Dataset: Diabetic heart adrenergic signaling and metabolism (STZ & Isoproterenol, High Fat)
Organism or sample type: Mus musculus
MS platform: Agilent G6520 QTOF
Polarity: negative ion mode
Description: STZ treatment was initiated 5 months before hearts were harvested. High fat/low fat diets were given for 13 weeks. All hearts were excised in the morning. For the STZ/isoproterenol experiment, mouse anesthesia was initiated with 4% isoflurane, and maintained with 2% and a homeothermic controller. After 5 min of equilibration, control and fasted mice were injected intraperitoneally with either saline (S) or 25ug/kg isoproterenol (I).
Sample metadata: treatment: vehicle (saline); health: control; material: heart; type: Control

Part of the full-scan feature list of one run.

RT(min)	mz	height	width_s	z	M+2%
28.05	774.137	2.3e3	28	-	-
28.05	924.491	1.8e3	24	-	-
28.05	802.531	9.9e2	33	1	-
28.07	461.245	1.6e3	12	2	-
28.07	579.124	1.1e3	18	-	-
28.08	773.135	2.8e3	33	-	-
28.08	775.134	2.6e3	30	-	-
28.10	575.105	1.1e3	30	-	-
28.12	923.487	3.4e3	24	-	-
28.12	779.465	1.3e3	10	-	-
28.12	520.103	1.1e3	32	-	-
28.12	780.480	9.6e2	25	-	-
28.12	311.160	9.4e2	37	-	-
28.13	325.023	1.2e3	88	-	-
28.13	776.135	1.2e3	32	1	33
28.13	713.180	8.3e2	17	-	-
28.15	241.209	1.1e3	24	-	-
28.17	247.037	9.5e2	12	-	-
28.17	742.522	8.4e2	90	-	-
28.18	589.157	1.9e3	19	1	55
28.18	197.802	8.1e2	71	-	-
28.22	392.281	7.7e2	50	-	-
28.23	461.250	1.1e3	17	-	-
28.23	872.512	8.4e2	27	-	-
28.23	822.446	8.3e2	26	-	-
28.23	787.188	7.9e2	27	-	-
28.25	173.952	8.5e2	42	-	-
28.25	275.099	8.1e2	55	-	-
28.27	553.180	1.2e3	25	-	-
28.28	784.472	9.4e2	46	-	-
28.28	789.976	8.0e2	16	-	-
28.30	846.479	1.1e3	14	-	-
28.30	820.546	1.0e3	5	-	-
28.32	602.221	1.4e3	23	-	-
28.33	391.278	2.6e3	82	-	-
28.33	872.520	8.5e2	7	-	-
28.35	713.175	7.8e2	16	-	-
28.36	681.141	1.6e3	35	-	-
28.36	463.135	1.1e3	19	1	-
28.36	593.353	7.9e2	11	2	-
28.38	640.193	1.5e3	18	-	-
28.41	443.229	8.5e2	49	-	-
28.43	820.514	1.3e3	11	-	-
28.43	422.222	1.0e3	12	-	-
28.43	838.519	8.6e2	60	-	-
28.45	710.211	9.5e2	15	-	-
28.50	780.470	9.9e2	11	-	-
28.51	791.530	1.2e3	43	-	-
28.51	260.913	8.8e2	74	-	-
28.51	793.537	8.1e2	20	-	-
28.51	174.951	8.1e2	33	-	-
28.53	465.115	1.6e3	65	-	-
28.58	275.098	9.2e2	37	-	-
28.58	912.553	8.4e2	11	-	-
28.61	696.162	3.2e3	36	-	-
28.63	644.489	9.3e2	35	-	-
28.63	197.802	8.2e2	40	-	-
28.63	838.518	8.2e2	9	-	-
28.65	367.234	2.6e3	68	-	-
28.66	289.052	1.4e3	95	-	-
28.66	592.348	1.4e3	44	-	-
28.66	778.520	8.1e2	32	-	-
28.68	369.232	1.1e3	41	-	-
28.68	445.217	1.1e3	15	-	-
28.70	332.262	1.6e3	47	-	-
28.71	780.479	1.1e3	47	-	-
28.71	247.037	1.0e3	8	-	-
28.73	285.091	9.6e2	41	-	-
28.73	789.972	9.6e2	28	-	-
28.75	697.159	3.4e3	42	1	29
28.76	265.143	1.1e3	14	-	-
28.76	802.527	1.0e3	79	1	-
28.76	663.177	8.6e2	19	1	65
28.78	659.184	3.6e3	29	1	29
28.78	171.097	7.9e2	53	-	-
28.78	233.038	7.8e2	9	-	-
28.80	890.549	2.0e3	98	-	-
28.80	846.498	1.1e3	14	-	-
28.80	907.243	8.8e2	33	1	-
28.81	853.257	7.8e2	42	-	-
28.83	709.211	2.1e3	36	-	-
28.83	912.545	9.3e2	91	1	-
28.83	262.998	8.7e2	22	-	-
28.83	407.151	8.7e2	20	-	-
28.85	820.515	1.4e3	13	-	-
28.85	443.233	1.0e3	22	1	-
28.86	232.918	1.9e3	51	-	-
28.86	673.236	1.5e3	28	1	-
28.88	711.212	1.2e3	36	-	-
28.90	710.215	1.2e3	32	-	-
28.90	289.050	1.2e3	10	-	-
28.91	644.497	1.0e3	34	-	-
28.93	821.451	7.9e2	13	-	-
28.95	208.065	9.0e2	28	-	-
28.96	422.219	8.0e2	55	-	-
28.96	889.237	7.9e2	8	-	-
28.98	120.034	8.7e2	18	-	-
29.00	233.039	7.9e2	9	-	-
29.01	821.552	9.2e2	16	-	-
29.01	520.102	8.5e2	39	-	-
29.03	819.545	1.8e3	88	-	-
29.03	327.225	1.7e3	52	-	-
29.03	911.544	1.4e3	94	-	-
29.06	592.852	1.0e3	165	-	-
29.06	778.532	9.2e2	12	-	-
29.08	846.487	1.4e3	15	-	-
29.08	248.967	1.2e3	52	-	-
29.11	837.523	3.5e3	138	1	-
29.13	636.196	1.0e3	35	-	-
29.13	766.523	8.0e2	13	-	-
29.14	465.116	1.6e3	243	1	-
29.18	265.143	1.0e3	15	-	-
29.18	289.051	1.0e3	30	-	-
29.21	380.966	1.0e3	16	-	-
29.21	593.356	9.2e2	86	-	-
29.21	777.454	8.7e2	13	-	-
29.23	846.496	1.5e3	21	-	-
29.23	822.446	7.7e2	14	-	-
29.24	820.528	1.9e3	5	-	-
29.24	795.290	1.3e3	16	-	-
29.26	761.470	9.1e2	97	-	-
29.28	116.956	9.2e2	12	-	-
29.33	820.537	2.5e3	13	-	-
29.33	901.548	9.9e2	33	-	-
29.33	630.528	8.3e2	47	-	-
29.33	789.967	8.1e2	42	-	-
29.34	795.299	1.6e3	7	-	-
29.34	208.065	1.0e3	134	-	-
29.36	784.471	1.2e3	103	-	-
29.36	285.092	9.7e2	37	-	-
29.36	407.151	8.6e2	12	-	-
29.38	769.480	8.8e2	24	-	-
29.43	263.000	9.7e2	56	-	-
29.43	844.537	9.3e2	10	-	-
29.43	275.100	9.2e2	101	-	-
29.44	751.529	1.1e3	121	-	-
29.46	872.541	1.1e3	51	-	-
29.49	693.957	9.5e2	263	-	-
29.51	422.221	7.9e2	25	-	-
29.53	389.299	1.4e3	67	-	-
29.53	380.969	8.1e2	15	-	-
29.54	769.477	1.1e3	12	-	-
29.54	265.141	7.9e2	16	-	-
29.58	850.531	7.8e2	32	-	-
29.63	289.054	9.7e2	15	-	-
29.63	407.148	9.4e2	55	-	-
29.63	845.545	7.7e2	9	-	-
29.64	329.279	3.0e3	53	1	-
29.64	833.268	1.2e3	44	1	-
29.64	233.040	8.5e2	7	-	-
29.64	659.183	7.8e2	15	-	-
29.66	832.561	3.7e3	174	-	-
29.66	265.139	7.7e2	12	-	-
29.67	644.496	9.4e2	28	-	-
29.67	766.520	7.8e2	32	-	-
29.74	780.477	1.3e3	82	-	-
29.76	820.541	2.9e3	25	-	-
29.76	834.523	1.5e3	9	-	-
29.77	796.295	1.1e3	43	-	-
29.77	312.900	8.7e2	18	-	-
29.79	846.491	1.6e3	41	-	-
29.79	289.051	1.2e3	82	-	-
29.79	778.535	8.3e2	5	-	-
29.82	901.552	1.0e3	39	-	-
29.84	257.917	1.1e3	19	-	-
29.84	380.966	8.5e2	26	-	-
29.86	331.259	2.0e3	88	-	-
29.86	738.482	7.9e2	15	1	-
29.89	822.452	8.6e2	17	-	-
29.91	256.232	1.2e3	9	-	-
29.91	777.454	1.0e3	19	-	-
29.92	834.533	1.3e3	66	-	-
29.94	465.111	1.4e3	8	1	-
29.94	275.103	8.5e2	10	-	-
29.96	778.524	9.4e2	12	-	-
29.97	822.555	8.6e2	28	-	-
29.99	833.565	2.2e3	175	-	-
29.99	791.531	1.9e3	160	-	-
29.99	801.450	7.7e2	11	-	-
30.01	865.558	3.1e3	204	-	-
30.02	262.997	7.8e2	8	-	-
30.04	248.967	1.2e3	29	-	-
30.06	380.964	8.0e2	28	-	-
30.07	442.124	1.3e3	102	-	-
30.09	777.538	8.2e2	11	-	-
30.11	866.558	1.4e3	307	-	-
30.11	233.039	9.6e2	27	-	-
30.11	817.564	8.7e2	15	-	-
30.12	849.528	2.4e3	131	1	-
30.12	824.525	1.5e3	63	-	-
30.12	700.488	1.1e3	53	-	-
30.14	259.914	9.0e2	33	-	-
30.16	828.532	8.3e2	53	-	-
30.17	769.489	1.1e3	26	-	-
30.17	227.195	9.5e2	96	-	-
30.21	778.528	9.3e2	17	-	-
30.21	825.528	9.1e2	45	-	-
30.21	442.121	9.0e2	12	-	-
30.22	779.473	2.3e3	189	-	-
30.26	862.538	1.4e3	69	-	-
